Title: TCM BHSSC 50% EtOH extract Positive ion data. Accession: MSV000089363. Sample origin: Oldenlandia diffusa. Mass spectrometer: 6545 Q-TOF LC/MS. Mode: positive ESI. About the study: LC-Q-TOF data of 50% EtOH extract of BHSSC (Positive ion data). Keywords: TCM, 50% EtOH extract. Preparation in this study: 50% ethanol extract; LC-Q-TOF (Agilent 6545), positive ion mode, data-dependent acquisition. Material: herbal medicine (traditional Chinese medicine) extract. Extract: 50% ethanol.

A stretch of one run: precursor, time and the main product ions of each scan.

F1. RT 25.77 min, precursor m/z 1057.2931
147.0657 | 7021
207.0302 | 3047
221.0841 | 10000
222.0823 | 4438
223.0803 | 2891
281.0492 | 6016
282.0511 | 4763
283.0478 | 4197
343.0154 | 2091
355.0686 | 5176
356.0697 | 5908
357.0651 | 6235
430.0898 | 2429
431.0873 | 1992

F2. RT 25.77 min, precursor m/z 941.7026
335.2173 | 2307
335.2364 | 406
629.4705 | 600
641.4532 | 251
941.7040 | 10000

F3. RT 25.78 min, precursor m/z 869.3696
119.0850 | 10000
223.0510 | 2202
329.1268 | 1482
341.1425 | 866
375.1476 | 1437
409.2558 | 1349
515.1400 | 2598
633.2144 | 1106
640.3944 | 849
671.4701 | 1665
673.2458 | 1874
701.3400 | 1195
851.5475 | 897
869.3755 | 914

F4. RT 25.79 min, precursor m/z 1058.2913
147.0649 | 7964
207.0304 | 8193
221.0849 | 5513
222.0817 | 4131
223.0812 | 4954
266.9970 | 2830
268.0004 | 3977
281.0514 | 10000
282.0511 | 4309
355.0684 | 8833
356.0690 | 3887
357.0650 | 4988
430.0899 | 3389
431.0872 | 3740

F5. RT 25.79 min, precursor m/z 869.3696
119.0846 | 10000
251.0820 | 1418
263.0827 | 1511
281.0977 | 1000
282.2764 | 1065
341.1296 | 3010
381.1577 | 2217
395.2365 | 868
438.2877 | 899
539.1673 | 1151
555.1707 | 1820
557.1851 | 901
633.2057 | 1006
751.2844 | 1217

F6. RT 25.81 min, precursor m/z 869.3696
119.0845 | 10000
133.1045 | 815
263.0817 | 1667
277.1600 | 805
341.1308 | 1241
369.1586 | 794
531.2493 | 1146
593.5127 | 687
619.4669 | 475
633.2126 | 1837
673.2457 | 1616
695.0368 | 661
781.7242 | 948
851.5579 | 575

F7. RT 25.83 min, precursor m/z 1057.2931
147.0655 | 2683
207.0305 | 3535
208.0361 | 2793
221.0841 | 6050
223.0789 | 2443
281.0489 | 10000
282.0516 | 2764
283.0482 | 3455
341.0179 | 3281
342.0191 | 3184
343.0164 | 2311
355.0684 | 7100
356.0688 | 5894
357.0651 | 9790

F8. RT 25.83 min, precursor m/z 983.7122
212.1301 | 685
245.2222 | 1009
335.2211 | 575
355.0677 | 1334
361.2308 | 719
457.2116 | 900
671.4791 | 1274
699.5191 | 342
983.7143 | 10000

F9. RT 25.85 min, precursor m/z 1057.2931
147.0656 | 7061
149.0610 | 3083
207.0323 | 3577
209.0302 | 2986
221.0845 | 10000
222.0848 | 4365
223.0784 | 3098
281.0499 | 6558
282.0520 | 5645
283.0509 | 2499
341.0143 | 3494
355.0703 | 9331
356.0685 | 4407
357.0661 | 4819

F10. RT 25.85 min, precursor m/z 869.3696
111.0780 | 1171
119.0848 | 10000
215.0460 | 691
223.0478 | 885
275.1030 | 605
277.1599 | 1047
281.0009 | 989
341.1234 | 1831
437.0873 | 795
539.1770 | 1278
555.1629 | 2532
615.2059 | 654
673.2450 | 753
751.2906 | 837

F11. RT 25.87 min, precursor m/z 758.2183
111.0781 | 2379
146.9783 | 2473
147.0642 | 4690
152.1526 | 4294
180.1822 | 3484
185.1003 | 1581
207.0339 | 2810
221.0850 | 6113
266.9927 | 1979
281.0487 | 10000
324.9859 | 1744
326.9642 | 3035
341.0147 | 6587
460.2025 | 2108

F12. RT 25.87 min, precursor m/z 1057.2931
147.0653 | 4153
148.0650 | 1769
207.0326 | 2712
221.0843 | 10000
222.0831 | 3062
223.0809 | 3254
281.0505 | 5825
282.0509 | 4106
283.0460 | 2527
295.1044 | 2888
342.0190 | 2815
355.0702 | 5308
356.0713 | 4451
357.0646 | 3977

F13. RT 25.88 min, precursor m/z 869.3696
119.0845 | 10000
124.9375 | 623
263.0817 | 1945
275.1782 | 1675
277.1547 | 2264
381.1535 | 636
475.3669 | 1083
477.2600 | 837
515.1340 | 767
555.1625 | 982
633.2144 | 1294
673.2432 | 906
751.2906 | 2091
800.7011 | 1119

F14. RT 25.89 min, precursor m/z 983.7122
125.0960 | 463
187.0373 | 1068
255.1186 | 1667
283.1143 | 502
297.0982 | 1703
335.2193 | 1263
635.5131 | 656
672.0435 | 424
685.4546 | 1437
983.7073 | 10000

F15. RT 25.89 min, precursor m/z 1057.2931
147.0640 | 10000
207.0311 | 4070
221.0837 | 9023
222.0825 | 2338
281.0475 | 5791
282.0519 | 4932
283.0463 | 4797
342.0178 | 2332
355.0700 | 6118
356.0681 | 3640
357.0632 | 2391
429.0873 | 2852
430.0899 | 3462
431.0838 | 2034

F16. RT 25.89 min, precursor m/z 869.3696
119.0851 | 10000
151.1462 | 429
299.1635 | 728
313.2707 | 427
341.1342 | 607
381.1644 | 674
397.0601 | 405
555.1722 | 490
633.2217 | 1009
673.2529 | 1097
713.2759 | 1211
751.3210 | 382
791.3247 | 551
801.7061 | 353

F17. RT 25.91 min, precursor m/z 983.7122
254.1422 | 800
341.0211 | 515
383.3636 | 335
671.4791 | 2017
671.5239 | 677
706.5406 | 880
853.4320 | 707
983.7115 | 10000

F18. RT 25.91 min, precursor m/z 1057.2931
147.0653 | 4866
148.0682 | 1302
221.0842 | 10000
222.0832 | 1486
281.0498 | 6528
282.0516 | 3455
283.0446 | 3530
341.0152 | 2075
342.0143 | 1666
355.0684 | 7192
356.0691 | 4785
357.0705 | 3623
415.0320 | 1539
430.0923 | 2148

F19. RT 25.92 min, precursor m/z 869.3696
111.1145 | 875
119.0844 | 10000
129.0672 | 1591
185.1285 | 1328
197.0367 | 1230
277.1545 | 1707
333.1255 | 1041
395.2365 | 1835
489.3674 | 1043
528.4800 | 1000
555.1625 | 1099
633.2142 | 1189
673.2360 | 975
791.3150 | 836

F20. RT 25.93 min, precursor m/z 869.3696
119.0848 | 10000
167.0815 | 901
223.0527 | 1799
263.0846 | 1548
315.1149 | 1727
335.2173 | 706
341.1354 | 646
380.2112 | 739
395.2365 | 1364
555.1625 | 807
607.5809 | 952
633.2123 | 885
673.2483 | 764
869.3710 | 1461

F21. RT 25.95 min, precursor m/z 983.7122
111.1153 | 1150
147.0655 | 1084
181.0824 | 1732
211.0690 | 285
263.2331 | 1310
277.2163 | 1357
307.1935 | 368
349.1985 | 1008
367.2550 | 647
375.2483 | 737
451.3867 | 590
631.5019 | 584
635.5135 | 382
983.7103 | 10000

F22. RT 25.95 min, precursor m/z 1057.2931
147.0657 | 4409
208.0355 | 3081
221.0846 | 7153
222.0831 | 4404
281.0518 | 10000
282.0503 | 4961
283.0455 | 2411
341.0151 | 3599
355.0696 | 7061
356.0688 | 3787
357.0661 | 5581
369.1216 | 1841
417.0353 | 2042
430.0902 | 1919

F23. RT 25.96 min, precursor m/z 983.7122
127.0758 | 1047
291.1927 | 1326
295.2257 | 1917
335.2195 | 1462
369.3380 | 457
430.0830 | 883
631.4843 | 587
671.4820 | 2152
703.4843 | 683
983.7117 | 10000

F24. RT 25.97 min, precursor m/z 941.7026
164.1138 | 2744
245.2273 | 1321
335.2173 | 2119
339.2487 | 623
355.1387 | 732
657.4968 | 1498
685.4727 | 922
941.6989 | 10000

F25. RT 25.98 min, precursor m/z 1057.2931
147.0660 | 3130
148.0647 | 1747
207.0314 | 4661
221.0838 | 8149
222.0847 | 3101
223.0834 | 1841
281.0506 | 5596
282.0525 | 2367
283.0450 | 2328
341.0174 | 1875
355.0689 | 10000
356.0692 | 3384
357.0698 | 1796
430.0883 | 2347

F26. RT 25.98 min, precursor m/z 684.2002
123.0397 | 1945
147.0648 | 2313
151.0725 | 1204
207.0317 | 2617
221.0845 | 5962
223.0630 | 1525
266.9989 | 1613
281.0473 | 1324
324.9887 | 1993
341.0164 | 10000
355.0704 | 4270
400.9829 | 1791
429.0870 | 1201
535.2694 | 1558

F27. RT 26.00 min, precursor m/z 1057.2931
147.0648 | 6973
148.0650 | 1875
207.0319 | 3892
221.0844 | 10000
222.0861 | 2673
223.0823 | 1985
281.0478 | 8960
282.0479 | 4187
283.0461 | 2644
341.0164 | 2681
355.0714 | 7476
356.0711 | 4841
357.0656 | 4380
431.0867 | 3213

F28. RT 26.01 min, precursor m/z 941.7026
117.0694 | 790
119.0845 | 1223
277.2063 | 1466
283.0209 | 1539
335.2236 | 382
393.2083 | 1710
562.4194 | 463
627.5289 | 820
629.4705 | 2255
656.5031 | 357
941.7014 | 10000

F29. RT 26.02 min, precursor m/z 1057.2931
147.0657 | 3384
148.0650 | 2952
207.0301 | 3132
221.0820 | 10000
222.0863 | 5962
223.0809 | 5576
281.0504 | 6675
282.0501 | 5112
283.0474 | 3323
341.0151 | 2480
342.0163 | 3496
355.0688 | 8262
356.0671 | 7256
357.0648 | 5010

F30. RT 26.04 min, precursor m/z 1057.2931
147.0654 | 3333
207.0314 | 2705
221.0825 | 5723
222.0832 | 5073
223.0836 | 1576
281.0512 | 6226
282.0518 | 2930
283.0471 | 8184
355.0666 | 10000
356.0717 | 5508
357.0649 | 4446
401.9772 | 1567
417.0322 | 2078
418.0306 | 1791

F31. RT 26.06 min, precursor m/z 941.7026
109.9732 | 898
151.1517 | 1125
219.1785 | 860
629.4618 | 1426
671.4965 | 555
685.4562 | 1293
788.4778 | 439
941.7009 | 10000

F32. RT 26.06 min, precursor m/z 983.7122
197.0795 | 1681
211.0026 | 1093
333.1602 | 960
335.2236 | 512
983.7127 | 10000

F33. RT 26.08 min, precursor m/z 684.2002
122.0714 | 1182
147.0659 | 6504
173.0186 | 1296
207.0352 | 1154
221.0846 | 4558
266.9994 | 4604
281.0512 | 1406
295.0996 | 516
341.0152 | 10000
346.9972 | 420
355.0679 | 2432

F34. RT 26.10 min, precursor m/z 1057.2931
147.0647 | 10000
207.0305 | 3279
208.0352 | 4551
221.0840 | 7271
222.0840 | 3953
281.0480 | 8809
282.0496 | 7954
283.0480 | 3079
295.1002 | 2306
341.0157 | 3215
355.0683 | 6479
356.0694 | 5835
357.0676 | 4805
429.0872 | 3193

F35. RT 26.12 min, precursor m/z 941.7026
139.1504 | 836
149.1311 | 1492
164.9212 | 1692
209.2299 | 1170
531.3689 | 344
608.5613 | 1002
629.4791 | 944
685.4545 | 587
702.3611 | 296
721.4780 | 449
755.4658 | 723
941.7006 | 10000

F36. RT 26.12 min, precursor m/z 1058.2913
147.0654 | 5801
207.0302 | 5327
221.0844 | 10000
223.0820 | 6387
281.0486 | 8345
282.0508 | 4043
283.0507 | 3684
296.1031 | 2537
297.1041 | 2006
341.0148 | 1921
355.0682 | 3904
356.0670 | 7075
357.0682 | 6191
358.0678 | 3296

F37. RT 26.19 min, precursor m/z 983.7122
125.0958 | 1720
148.0649 | 834
162.1360 | 872
277.2212 | 773
279.1899 | 288
321.2322 | 588
335.1842 | 465
335.2173 | 1473
655.5834 | 358
671.4701 | 680
685.4576 | 2661
868.6520 | 750
983.7120 | 10000

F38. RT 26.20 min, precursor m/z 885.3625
119.0845 | 10000
120.0895 | 1456
123.1164 | 4390
172.1284 | 617
194.9984 | 1611
210.1208 | 891
335.2151 | 1698
495.1294 | 757
575.4520 | 696
649.2161 | 1935
689.2432 | 1735
767.2844 | 2006
807.3234 | 980
885.3633 | 1230

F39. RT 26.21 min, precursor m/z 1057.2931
147.0648 | 4585
207.0304 | 4822
221.0837 | 10000
222.0839 | 2413
281.0501 | 8765
282.0524 | 4939
283.0489 | 3923
295.1011 | 2097
341.0157 | 2842
355.0676 | 3850
356.0676 | 3530
357.0677 | 3977
429.0883 | 2207
430.0927 | 1963

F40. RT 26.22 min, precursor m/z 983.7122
111.0809 | 505
115.0890 | 564
161.1295 | 1609
295.2241 | 2083
341.0212 | 317
613.3621 | 663
617.5146 | 571
671.4809 | 1462
685.4650 | 2969
779.4853 | 684
983.7078 | 10000

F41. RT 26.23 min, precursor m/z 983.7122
107.0848 | 1265
109.0975 | 1213
123.0823 | 432
134.1035 | 617
139.1056 | 704
139.1260 | 295
223.0784 | 856
283.0562 | 510
296.0979 | 1024
414.2330 | 173
521.3403 | 1015
559.4717 | 430
593.5343 | 269
983.7098 | 10000

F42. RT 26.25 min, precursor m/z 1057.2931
147.0661 | 4653
207.0304 | 2437
221.0838 | 10000
222.0848 | 5586
267.9987 | 2605
281.0477 | 4858
283.0450 | 3633
341.0160 | 5103
355.0676 | 7900
356.0706 | 8076
357.0640 | 5078
429.0872 | 3345
430.0914 | 3247
506.0970 | 2791

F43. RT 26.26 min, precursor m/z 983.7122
242.1500 | 1095
296.2407 | 788
356.0651 | 1241
357.0582 | 815
369.2599 | 1508
983.7109 | 10000

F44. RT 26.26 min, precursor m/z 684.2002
121.0613 | 1813
125.0962 | 2130
147.0653 | 2262
207.0333 | 1797
221.0847 | 4919
267.0045 | 385
281.0476 | 2301
324.9868 | 1320
341.0211 | 10000
355.0679 | 2039
383.4075 | 1077
400.9824 | 1210
554.3644 | 627
613.4510 | 2576

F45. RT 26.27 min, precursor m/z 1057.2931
147.0656 | 4692
207.0313 | 4175
208.0318 | 2299
221.0829 | 10000
222.0829 | 2627
223.0795 | 3083
281.0489 | 8306
282.0511 | 3423
283.0451 | 2681
341.0157 | 2483
342.0184 | 2479
355.0680 | 4756
356.0704 | 3062
429.0881 | 2410

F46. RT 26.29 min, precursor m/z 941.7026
176.0788 | 359
193.1210 | 1290
255.0970 | 517
263.2331 | 896
341.2191 | 1306
367.3276 | 359
379.2365 | 582
629.4851 | 427
856.4677 | 1947
857.4666 | 1181
941.7007 | 10000

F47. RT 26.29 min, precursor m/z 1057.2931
147.0655 | 3955
221.0841 | 5801
222.0829 | 5435
223.0820 | 4648
281.0500 | 8247
282.0505 | 2267
283.0490 | 3223
284.0497 | 2019
341.0161 | 4880
355.0690 | 8628
356.0674 | 10000
357.0687 | 5049
400.9823 | 2605
429.0872 | 1747

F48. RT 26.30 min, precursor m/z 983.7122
277.0139 | 1058
351.2541 | 1042
353.2720 | 1106
671.4791 | 1488
672.5016 | 363
685.4637 | 809
898.8458 | 175
947.5816 | 347
983.7139 | 10000

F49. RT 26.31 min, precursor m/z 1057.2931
147.0652 | 4919
221.0836 | 10000
222.0829 | 3457
223.0815 | 3445
281.0511 | 3264
282.0524 | 3564
341.0148 | 2930
343.0140 | 4160
355.0713 | 5820
356.0720 | 6943
357.0694 | 4326
358.0707 | 3005
429.0901 | 2612
430.0844 | 3210

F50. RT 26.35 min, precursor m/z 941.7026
235.2400 | 1481
347.2162 | 812
618.3824 | 1172
654.3534 | 710
685.4545 | 277
941.7010 | 10000

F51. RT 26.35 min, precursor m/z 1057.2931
147.0651 | 7861
207.0308 | 7251
221.0833 | 10000
222.0842 | 6450
223.0788 | 3716
268.9914 | 2460
281.0494 | 8306
282.0510 | 5254
283.0491 | 4412
342.0182 | 2084
343.0114 | 2876
344.0111 | 2161
355.0688 | 9155
356.0713 | 6455

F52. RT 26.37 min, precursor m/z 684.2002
101.0593 | 2905
147.0614 | 2452
189.1626 | 508
207.0323 | 1331
221.0890 | 1266
237.1426 | 2156
266.9984 | 2126
293.1724 | 759
311.1263 | 2356
341.0168 | 10000
355.0719 | 5000
474.9940 | 847
498.2401 | 1028

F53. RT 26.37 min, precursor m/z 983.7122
158.1031 | 2278
209.1234 | 2003
296.2252 | 1337
305.0945 | 1072
349.1967 | 781
355.0640 | 1624
377.3435 | 554
437.3910 | 704
671.4786 | 1326
947.5299 | 905
983.7138 | 10000

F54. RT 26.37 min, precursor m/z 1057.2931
147.0654 | 4888
207.0325 | 1387
208.0315 | 1938
221.0820 | 6455
222.0831 | 2262
223.0793 | 4031
281.0475 | 5225
282.0508 | 3608
283.0456 | 3618
341.0180 | 3347
355.0682 | 10000
356.0680 | 5405
357.0650 | 3335
430.0898 | 2424

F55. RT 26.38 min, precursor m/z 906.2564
142.9359 | 1162
147.0655 | 1619
177.0851 | 1276
195.8586 | 927
221.0830 | 8501
281.0519 | 5649
326.9642 | 1221
341.0160 | 5278
355.0681 | 10000
399.0118 | 887
400.9824 | 1107
415.0390 | 1647
429.0870 | 3879
614.4858 | 842

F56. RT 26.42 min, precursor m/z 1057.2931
147.0654 | 5078
148.0689 | 2773
149.0642 | 1776
207.0307 | 2198
221.0826 | 10000
266.9988 | 2390
281.0480 | 7168
282.0498 | 5859
284.0458 | 1866
343.0106 | 2272
355.0674 | 3953
356.0706 | 2219
357.0651 | 3337
429.0864 | 3215

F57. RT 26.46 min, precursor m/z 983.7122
138.0641 | 3237
157.1218 | 2014
321.1286 | 1027
429.2755 | 1292
671.4880 | 1896
685.4636 | 947
983.7117 | 10000

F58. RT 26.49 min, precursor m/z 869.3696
119.0850 | 10000
146.9824 | 1277
223.0524 | 2372
223.1320 | 529
238.0588 | 1116
247.1426 | 1122
302.1641 | 1245
317.1970 | 830
367.2082 | 1642
381.1580 | 2407
395.2312 | 1541
673.2456 | 3882
713.2776 | 1250
869.3755 | 929

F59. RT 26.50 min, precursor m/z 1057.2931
147.0654 | 3708
207.0346 | 3513
221.0840 | 10000
222.0830 | 6509
266.9991 | 3542
281.0480 | 7617
282.0492 | 4863
341.0184 | 4131
342.0146 | 2705
343.0156 | 2551
355.0687 | 7959
356.0734 | 2554
357.0679 | 4631
415.0346 | 3008

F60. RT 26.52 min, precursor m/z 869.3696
119.0842 | 10000
159.0780 | 334
197.0318 | 1581
277.1547 | 544
293.0902 | 743
317.1926 | 444
341.1283 | 891
395.2433 | 424
421.0968 | 500
515.1341 | 955
713.2566 | 1368
791.3150 | 450
